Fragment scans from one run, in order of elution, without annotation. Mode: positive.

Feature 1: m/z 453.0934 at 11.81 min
259.065  1000
453.090  331
217.017  330
217.103  13
277.077  12

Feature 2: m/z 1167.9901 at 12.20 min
429.371  1000
1167.994  760
445.366  331
503.420  46
430.379  22
165.091  11
307.301  11

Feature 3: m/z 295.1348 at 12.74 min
237.082  1000
195.036  917
116.968  496
134.978  60
295.136  43
152.989  21
59.063  13
114.952  13

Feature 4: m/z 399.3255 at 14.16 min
399.322  1000
338.967  451
217.017  221
381.315  173
256.965  164
59.064  121
299.162  83
296.293  67
199.072  64
173.096  57
356.977  47
339.971  44
339.152  33
320.952  32
380.914  31
274.972  31
175.112  27
294.908  24
338.893  23
269.183  20
339.005  20
180.979  19
320.877  19
316.984  19
317.209  19
175.013  18
382.261  17
382.367  17
339.102  16
101.096  12
234.895  11
227.141  11
205.065  10
279.029  9
98.975  9
151.969  9

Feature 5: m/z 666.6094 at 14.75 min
369.352  1000
147.116  23
311.293  23
135.117  19
649.545  18
161.133  18
243.216  16
215.180  15
175.149  14
648.619  13
287.272  12

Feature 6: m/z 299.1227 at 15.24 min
238.999  1000
217.017  735
187.000  119
299.122  98
130.938  98
243.064  46
180.977  20
59.062  17
96.952  14

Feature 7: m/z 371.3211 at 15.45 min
195.036  1000
116.968  453
59.063  278
329.007  230
310.998  118
371.324  98
268.949  96
353.044  81
268.262  58
232.983  51
184.855  51
134.979  50
293.005  38
129.055  29
252.950  27
118.984  25
159.013  25
267.009  23
326.995  22
250.990  22
310.946  20
295.004  19
192.895  17
111.044  12
114.953  11
177.141  11
241.183  10
88.939  10
237.084  10
152.987  10

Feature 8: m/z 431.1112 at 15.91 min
237.082  1000
195.036  683
116.968  151
431.111  81
134.979  32
152.989  12

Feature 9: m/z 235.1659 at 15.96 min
235.169  1000
217.018  362
179.106  170
193.020  167
98.976  113
158.012  107
114.952  86
156.999  61
57.073  57
132.963  54
218.110  49
217.048  44
128.968  28
116.969  27
157.020  19
108.927  17
97.992  13
174.085  11
123.047  10
177.025  10
90.916  9
163.075  9
133.969  8
175.029  7
126.952  7
81.069  7
174.991  6
175.011  6
156.933  6
91.056  5
88.938  5

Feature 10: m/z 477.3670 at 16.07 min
477.366  1000
59.063  395
416.977  238
417.051  213
195.034  213
269.037  204
390.992  127
283.225  115
223.027  96
314.984  93
460.274  86
433.045  67
226.985  60
345.099  60
217.020  59
89.059  45
187.029  44
105.028  41
263.018  39
186.986  33
394.991  32
372.984  31
356.927  30
286.895  27
259.062  26
238.999  25
62.982  19
116.971  9
104.993  8

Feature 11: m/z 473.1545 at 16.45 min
237.083  1000
195.036  798
473.158  286
116.968  126
279.094  123
390.970  62
412.973  36
134.978  30
413.269  21
221.006  15
152.989  12
59.062  11
368.981  10

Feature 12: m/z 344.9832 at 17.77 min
262.981  1000
344.984  885
104.993  215
181.014  59
328.080  54
199.027  43
180.977  42
225.008  28
220.974  28
240.925  21
138.969  14
180.949  11
240.990  11

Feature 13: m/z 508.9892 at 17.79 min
448.995  1000
344.985  572
262.983  533
378.988  115
421.004  97
339.036  84
104.993  83
421.037  76
272.979  73
364.899  70
426.992  61
397.011  47
390.980  47
116.972  38
466.996  38
411.856  36
406.947  36
406.998  36
386.900  35
244.889  35
301.029  31
421.048  24
405.006  24
405.026  24
338.977  22
322.866  21
296.938  20
296.970  20
133.088  14
420.984  12
254.977  12
362.878  11
338.990  11

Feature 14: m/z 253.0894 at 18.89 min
195.036  1000
116.968  674
59.062  463
253.089  107
134.979  66
152.991  24
88.938  21
114.953  20
216.947  14

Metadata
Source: Homo sapiens
Study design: Fasted plasma from bipolar disorder patients and healthy controls was profiled by lipidomics after a 7-day diet journaling period. The aim is to find differences in lipid concentrations between bipolar and control subjects while correcting for diet, age, gender and medication.
Clinical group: bipolar disorder (type I)
Method: positive mode QTOF
Material: fasted plasma
Project: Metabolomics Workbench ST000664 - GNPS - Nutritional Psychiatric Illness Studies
